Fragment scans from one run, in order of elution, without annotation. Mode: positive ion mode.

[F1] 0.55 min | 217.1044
112.107;10 120.082;15 124.966;11 126.053;10 130.062;11 130.098;13 132.080;11 140.917;11 141.069;13 142.069;12 154.933;10 170.918;10 173.093;16 185.080;11 195.048;10 197.164;10 201.960;12 217.103;100

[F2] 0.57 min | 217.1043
107.062;8 119.028;7 120.083;10 131.977;7 136.930;7 144.078;7 147.054;7 151.048;7 152.145;8 155.015;9 170.918;8 172.103;9 172.131;12 182.015;10 182.069;7 185.084;13 186.934;7 217.105;100

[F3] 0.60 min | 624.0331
393.970;3 413.976;2 455.987;3 475.992;3 477.987;5 540.005;13 558.014;4 622.029;100 624.031;2

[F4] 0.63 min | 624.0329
393.970;3 455.985;3 475.992;3 477.987;4 540.005;11 558.015;4 622.029;100 624.032;2

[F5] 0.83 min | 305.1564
110.027;11 116.018;10 118.063;11 121.106;13 129.070;15 130.085;17 141.104;18 157.106;11 175.119;21 185.098;10 188.020;10 188.073;19 209.909;11 212.141;13 212.869;10 225.171;14 266.897;10 305.157;100

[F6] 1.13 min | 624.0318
393.970;3 413.976;2 415.971;2 455.986;3 475.992;3 477.988;6 540.005;13 558.015;5 622.029;100 624.032;2

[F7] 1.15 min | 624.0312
393.969;3 455.985;3 475.992;3 477.988;5 540.005;12 558.015;4 622.029;100 624.029;2

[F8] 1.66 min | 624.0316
393.969;3 413.975;2 455.985;3 475.992;3 477.988;6 540.004;13 558.015;4 622.029;100 624.031;2

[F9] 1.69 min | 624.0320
393.970;3 455.987;3 475.992;4 477.988;5 540.005;12 558.016;4 622.028;100 624.032;3

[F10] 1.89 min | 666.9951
124.004;3 136.060;3 220.136;3 289.932;3 320.888;3 322.181;3 332.187;3 415.962;3 476.054;3 537.196;3 540.011;12 622.027;100 622.114;6 622.268;3 622.326;3 623.031;22 624.019;5 648.491;4

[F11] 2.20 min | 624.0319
393.969;3 413.976;2 455.986;3 475.992;3 477.988;5 540.004;12 558.015;4 622.029;100 624.034;2

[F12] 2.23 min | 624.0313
393.969;3 455.986;3 475.992;3 477.988;5 540.004;12 558.015;4 622.029;100 624.033;2

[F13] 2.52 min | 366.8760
110.071;68 114.064;17 123.056;16 175.118;42 183.148;35 202.108;25 208.112;32 214.110;17 229.128;20 235.118;18 246.156;21 247.128;29 258.098;75 263.114;22 275.123;100 276.124;18 354.163;17 359.239;37

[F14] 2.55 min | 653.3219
112.053;9 120.082;20 152.051;8 158.089;16 173.092;11 175.119;16 199.102;9 216.176;7 231.112;16 259.107;12 259.137;8 316.167;7 360.158;13 371.133;7 378.167;8 461.198;9 609.290;9 653.323;100

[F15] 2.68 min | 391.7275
110.071;33 127.086;40 129.101;31 136.072;51 155.081;62 155.116;27 156.109;31 157.099;45 158.093;58 175.118;71 183.148;100 211.143;40 224.102;44 271.179;46 325.223;36 347.194;31 368.229;66 385.251;64

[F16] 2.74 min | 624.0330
393.970;3 413.975;2 415.971;2 455.986;2 475.992;3 477.987;5 540.005;12 558.014;4 622.028;100 624.032;3

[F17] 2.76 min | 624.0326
393.970;4 415.972;2 455.986;3 475.992;3 477.988;5 540.005;13 558.016;4 622.029;100 624.032;2

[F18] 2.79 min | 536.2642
110.072;16 129.101;33 136.074;100 143.083;21 143.117;72 158.090;31 171.112;42 185.091;20 195.116;17 216.131;20 226.152;39 233.095;16 241.084;17 373.169;21 406.200;17 414.208;17 433.215;22 470.223;22

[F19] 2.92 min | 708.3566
102.054;24 129.102;100 130.104;29 183.148;35 212.104;29 216.129;22 240.131;21 257.121;34 258.108;38 369.174;21 424.214;23 442.222;26 471.730;23 480.240;20 571.308;24 571.820;20 585.812;23 622.025;20

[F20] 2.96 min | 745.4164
129.104;24 131.083;10 181.096;12 218.141;10 240.133;10 240.154;11 253.165;22 259.092;16 399.235;12 449.819;10 481.280;16 520.526;11 549.833;10 590.240;10 600.341;15 617.351;10 618.243;10 745.415;100

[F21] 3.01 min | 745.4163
129.103;14 147.115;8 204.087;11 234.110;13 248.130;16 253.165;16 340.200;9 357.223;11 372.221;11 382.209;15 400.238;12 533.600;10 600.730;9 622.040;9 678.618;8 708.364;9 728.391;11 745.418;100

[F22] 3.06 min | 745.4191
129.101;5 155.083;5 201.126;5 248.124;5 253.167;9 327.102;4 347.189;5 382.208;10 399.232;4 400.239;4 453.278;4 486.273;5 486.586;4 487.266;4 503.292;4 617.355;4 727.409;5 745.419;100

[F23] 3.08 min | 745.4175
141.108;4 147.075;5 201.122;4 225.122;7 228.172;6 243.132;6 248.125;7 253.165;14 254.167;4 342.163;4 399.234;7 453.283;5 486.269;3 599.353;7 618.351;3 622.029;3 728.422;3 745.417;100

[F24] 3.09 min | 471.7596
110.072;19 129.103;19 136.073;24 141.104;22 157.098;19 175.116;22 183.148;35 201.088;18 202.109;37 208.113;18 213.084;16 226.152;17 235.118;18 247.130;34 258.097;71 275.124;100 313.164;30 351.205;23

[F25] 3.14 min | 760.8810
130.051;29 141.101;25 169.096;36 240.134;37 282.110;17 316.115;30 337.187;21 342.128;100 343.134;24 408.223;19 413.162;45 431.176;22 444.243;26 541.284;26 545.796;17 602.018;22 622.023;19 739.960;24

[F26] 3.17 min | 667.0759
102.056;9 110.072;19 129.102;100 130.049;8 148.059;14 173.130;17 187.147;9 201.123;15 216.099;9 240.136;10 253.093;12 343.235;10 368.120;8 502.214;11 508.765;10 622.026;35 623.025;16 628.255;10

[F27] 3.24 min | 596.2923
110.071;67 120.079;100 129.101;77 130.086;49 136.074;44 147.113;33 156.079;33 159.088;40 169.094;31 177.102;35 203.104;31 205.097;32 226.119;32 244.089;57 269.123;58 297.159;43 331.125;32 562.313;44

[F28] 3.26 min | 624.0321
393.971;3 413.976;2 415.970;2 455.987;3 475.992;3 477.989;6 540.005;11 541.008;2 558.014;4 622.029;100 624.032;2

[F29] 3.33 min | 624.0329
393.969;3 455.987;2 475.993;3 477.988;5 540.005;12 558.015;3 622.029;100 624.030;3

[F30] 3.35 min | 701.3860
110.071;13 120.077;16 129.101;39 169.130;14 173.128;13 185.166;13 199.071;13 226.154;29 242.187;22 244.165;100 290.096;16 464.771;14 499.290;19 507.313;14 521.300;18 570.843;13 571.336;16 587.210;13

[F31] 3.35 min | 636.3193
110.071;21 136.076;13 141.101;13 155.082;24 157.099;13 166.060;13 172.114;15 185.093;16 195.084;13 203.101;100 204.104;27 266.108;14 283.139;21 318.129;18 332.168;13 340.165;14 500.223;13 567.309;13

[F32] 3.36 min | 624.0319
393.969;4 413.975;2 455.987;2 475.992;3 477.987;5 540.005;12 558.014;4 622.029;100 624.030;2

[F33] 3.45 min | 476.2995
110.069;34 120.079;50 121.083;16 127.082;12 129.099;27 130.082;11 130.102;12 133.083;100 134.086;13 167.078;14 173.127;13 177.109;61 184.105;13 219.143;16 221.133;22 226.143;17 374.120;13 459.274;21

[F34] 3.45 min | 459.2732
110.069;42 120.079;30 129.100;69 130.080;21 132.100;25 133.083;100 136.072;46 137.081;22 147.110;27 169.097;22 171.107;27 173.126;31 177.110;80 187.103;25 199.067;34 211.140;30 221.131;23 436.230;22

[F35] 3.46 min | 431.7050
104.051;29 110.069;59 120.080;24 129.099;32 130.083;27 136.074;22 147.110;41 167.080;22 175.115;32 185.093;35 199.105;46 227.098;100 246.087;44 255.140;22 260.193;31 357.117;22 366.185;23 375.127;22

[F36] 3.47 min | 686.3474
129.101;34 143.115;23 159.073;25 168.061;25 183.145;100 184.146;24 186.086;20 203.100;32 211.140;56 212.140;15 216.095;21 231.092;52 328.144;16 355.191;15 456.239;16 466.235;15 571.307;18 602.024;15

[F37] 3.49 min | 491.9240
102.053;17 110.068;18 129.100;51 147.111;33 186.119;14 187.105;17 189.083;14 199.067;16 226.150;20 244.163;100 272.084;14 283.135;17 290.092;29 301.147;22 370.169;17 388.177;18 396.216;16 414.231;15

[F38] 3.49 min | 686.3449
120.079;44 129.100;100 136.073;26 171.112;25 172.069;39 175.115;45 183.144;83 198.083;26 201.080;25 203.096;29 226.114;24 227.098;31 229.123;24 231.091;61 240.135;29 285.010;28 466.234;26 622.015;28

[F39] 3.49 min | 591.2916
110.069;13 120.079;15 136.072;13 161.087;9 171.073;16 189.083;12 195.108;8 205.093;9 207.107;13 226.150;7 235.105;10 257.154;9 258.106;13 306.998;100 307.998;15 308.995;33 397.177;8 532.275;16

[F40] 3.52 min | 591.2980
120.081;9 129.101;11 143.079;7 156.011;6 157.099;7 161.089;10 169.142;5 171.075;7 189.090;8 195.112;7 207.115;14 244.162;7 307.002;100 308.007;16 308.999;31 314.132;5 331.156;10 532.278;8

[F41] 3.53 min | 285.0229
92.050;17 108.045;100 109.048;7 110.073;4 130.017;14 132.015;3 156.012;91 157.016;7 158.010;3 184.075;3

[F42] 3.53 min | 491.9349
129.103;52 130.087;12 147.113;28 157.061;14 186.125;13 187.108;15 217.083;11 226.156;15 244.167;100 245.169;13 272.090;17 283.141;18 290.100;21 301.152;12 302.136;12 370.174;12 396.227;15 414.236;18

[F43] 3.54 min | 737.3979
129.103;75 147.113;16 186.124;14 197.166;9 217.082;10 226.155;11 244.167;100 245.170;12 283.142;27 301.151;30 357.249;15 386.240;8 396.225;25 414.236;58 415.237;13 513.307;21 718.327;9 737.399;41

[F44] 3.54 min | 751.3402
110.072;12 129.103;29 142.124;14 147.114;15 187.144;100 188.150;19 212.105;9 215.140;24 226.157;8 228.138;9 235.118;7 244.167;28 301.190;21 302.190;9 318.658;7 412.191;7 448.257;11 475.176;7

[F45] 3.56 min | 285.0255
92.051;15 93.053;2 108.046;100 109.048;7 130.019;12 132.015;5 156.014;95 157.017;5 158.010;3

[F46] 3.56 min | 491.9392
102.056;16 129.103;66 130.089;14 147.115;29 157.065;14 186.126;19 187.110;17 226.157;16 244.169;100 245.173;15 272.092;18 283.144;20 290.101;37 301.154;21 357.255;11 370.176;15 396.229;24 414.240;23

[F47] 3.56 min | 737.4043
129.103;63 130.108;10 147.115;11 186.125;17 197.164;10 226.158;11 244.168;100 245.172;17 283.144;20 301.156;32 357.253;15 396.230;19 414.240;39 415.241;15 485.310;9 513.310;20 605.245;15 737.402;43

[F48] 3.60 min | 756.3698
102.053;20 129.102;100 156.010;21 212.104;13 212.138;13 217.080;12 227.066;13 243.096;23 244.130;15 245.075;20 285.019;33 310.175;15 358.123;43 359.129;14 376.113;13 424.216;21 461.169;13 756.370;38

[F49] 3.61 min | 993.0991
129.102;100 130.103;6 187.070;8 213.086;9 217.080;6 226.118;28 240.131;12 244.127;29 258.105;6 258.142;6 313.184;9 344.126;5 355.158;11 373.169;6 415.161;6 544.204;9 619.299;8 993.103;9

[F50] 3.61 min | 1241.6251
129.101;81 130.105;6 209.092;6 226.118;39 227.066;6 240.132;6 244.127;36 337.146;6 344.129;7 355.158;17 369.143;8 373.168;10 491.202;8 585.246;8 1031.525;7 1237.376;6 1237.880;5 1241.622;100

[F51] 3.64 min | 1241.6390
129.102;100 155.082;6 200.103;8 226.121;31 227.125;7 240.134;6 244.130;26 355.165;6 373.173;17 514.267;7 619.308;6 831.910;6 977.498;7 1101.934;8 1102.902;6 1209.913;6 1237.620;6 1241.636;61

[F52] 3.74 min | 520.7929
120.078;18 127.084;100 128.086;17 147.110;17 155.078;72 169.130;36 187.104;19 197.125;29 217.078;44 248.155;31 284.153;35 298.133;20 316.142;19 330.159;26 395.183;29 413.194;61 414.199;17 498.281;23

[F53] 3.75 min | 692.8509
110.068;9 115.083;9 129.100;29 136.074;7 143.113;11 155.077;14 172.104;8 185.126;8 199.103;8 203.099;100 204.103;8 212.136;10 226.113;13 283.135;13 318.123;13 364.192;13 396.216;10 607.797;10

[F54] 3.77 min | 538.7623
102.051;12 104.051;9 120.075;12 129.098;100 130.081;11 130.100;11 147.109;14 201.082;9 201.115;8 209.084;13 213.081;17 215.132;19 216.128;22 226.111;24 240.125;17 244.123;13 258.133;11 344.116;10

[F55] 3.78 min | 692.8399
110.067;24 129.097;34 136.069;20 143.111;18 155.077;22 171.106;17 185.086;17 203.097;100 204.098;26 213.078;23 215.128;19 226.111;27 227.096;20 283.130;18 318.119;18 405.204;18 506.745;25 602.004;26

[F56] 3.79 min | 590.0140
93.042;29 104.049;33 110.067;73 116.067;36 120.077;91 129.099;100 136.071;29 147.109;29 159.072;35 169.093;44 186.081;41 219.072;30 226.110;36 226.147;46 240.123;39 312.122;29 415.719;31 510.258;38

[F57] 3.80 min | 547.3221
110.069;58 120.079;34 127.086;35 129.062;31 129.101;100 133.083;71 155.079;47 177.110;45 185.087;51 197.125;45 201.121;36 203.097;60 207.111;31 215.136;38 226.113;49 231.093;49 244.125;38 326.164;33

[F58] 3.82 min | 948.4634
115.085;7 129.101;9 159.074;8 187.070;11 204.085;8 215.101;6 227.065;38 245.076;18 246.079;6 258.109;14 288.117;20 298.100;8 301.150;14 316.112;100 317.117;12 387.149;57 388.155;8 486.219;8

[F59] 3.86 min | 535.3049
110.071;66 120.081;98 129.101;100 136.073;64 147.110;53 159.096;35 171.112;62 187.143;92 199.103;43 201.123;37 205.105;40 207.112;63 208.115;35 226.117;93 235.107;43 239.113;38 286.151;33 425.171;37

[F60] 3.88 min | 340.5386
104.055;30 116.067;21 119.049;17 129.102;100 130.101;18 136.074;80 146.062;20 156.113;27 158.092;44 175.118;67 183.149;56 184.152;24 199.179;21 211.143;31 212.144;20 267.120;21 271.173;33 288.202;36

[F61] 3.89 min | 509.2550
120.081;37 129.101;100 136.074;44 161.126;18 169.094;26 171.077;23 173.127;30 175.120;22 183.148;19 201.122;34 215.142;34 226.152;23 244.163;19 245.077;19 324.188;19 324.225;19 426.289;18 498.339;20

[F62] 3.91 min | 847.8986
110.069;15 129.102;100 130.104;15 147.114;14 213.089;12 217.078;14 226.119;34 227.102;20 244.131;43 262.139;12 344.122;17 345.134;13 409.203;21 537.301;24 544.208;17 622.030;12 838.892;12 847.898;64

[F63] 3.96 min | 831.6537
110.070;84 120.080;41 129.101;100 155.080;37 159.078;41 169.098;69 185.089;48 186.087;34 187.073;43 187.142;36 211.142;39 216.100;53 231.122;49 240.097;33 286.173;86 343.160;31 355.166;34 412.146;34

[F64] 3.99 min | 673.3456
110.072;31 116.071;100 129.102;71 136.076;65 169.096;28 173.126;50 186.122;27 197.128;32 199.069;25 214.119;28 227.065;26 229.154;49 283.134;36 301.145;34 396.222;43 414.236;33 454.251;34 513.304;64

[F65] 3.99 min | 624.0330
393.969;3 415.971;2 455.986;3 475.992;3 477.987;5 540.006;11 558.015;4 622.029;100

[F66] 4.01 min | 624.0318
393.970;3 455.986;2 475.992;3 477.987;5 540.005;12 558.014;4 622.029;100 624.032;3

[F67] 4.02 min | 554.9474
120.082;48 127.087;43 129.102;81 130.049;62 141.102;37 143.081;100 159.092;42 183.112;76 183.151;36 185.094;85 191.084;46 201.089;39 201.122;79 213.087;58 214.128;41 225.099;44 425.255;38 441.199;38

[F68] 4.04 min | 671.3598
129.101;28 155.080;29 169.132;43 185.092;21 197.127;30 204.133;55 266.150;22 358.178;25 400.253;31 427.259;21 457.276;65 458.277;23 516.258;100 517.260;28 570.355;18 587.296;53 604.325;29 657.392;20

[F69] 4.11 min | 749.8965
110.073;29 120.083;32 129.101;54 130.088;26 136.075;100 156.080;26 181.093;29 183.147;44 201.123;42 204.137;24 217.095;29 240.098;29 242.078;32 276.172;29 369.156;32 403.689;26 600.810;27 731.376;30

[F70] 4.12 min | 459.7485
110.070;37 120.082;43 129.101;100 136.074;52 147.110;32 155.079;26 201.122;36 207.121;28 215.138;41 226.154;56 227.063;29 235.116;44 282.118;31 283.178;29 284.128;27 398.199;33 407.263;38 430.237;34

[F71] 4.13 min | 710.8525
106.050;40 110.071;39 129.066;41 129.101;100 130.068;44 146.061;42 150.056;54 153.099;38 155.079;39 186.124;45 187.145;38 213.089;49 226.117;71 227.099;42 240.130;62 244.127;64 357.167;45 602.326;41

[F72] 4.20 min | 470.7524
103.054;9 120.079;100 121.083;17 129.100;12 130.085;11 147.110;14 171.110;11 181.093;12 185.092;6 199.105;16 207.109;14 230.145;12 233.162;26 248.156;19 282.141;12 359.185;7 428.244;8 446.252;28

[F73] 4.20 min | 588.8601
110.068;45 120.079;46 129.100;100 130.083;46 136.072;39 147.110;40 169.094;32 169.130;76 185.087;37 187.100;37 197.123;59 207.108;32 211.139;42 228.129;54 282.147;33 325.182;52 539.331;62 588.865;32

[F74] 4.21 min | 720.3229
110.068;28 115.085;17 120.079;31 129.099;22 136.073;16 155.079;30 157.132;18 159.092;16 173.086;21 185.090;26 201.087;24 203.099;100 227.095;28 230.115;17 245.120;19 284.124;16 339.164;16 370.199;23

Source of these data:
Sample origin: Homo sapiens
MS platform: maXis
Method: aqueous extract, maXis
Material: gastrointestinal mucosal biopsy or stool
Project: Human dataset
Tags: Human, Gastrointestinal tract
Repository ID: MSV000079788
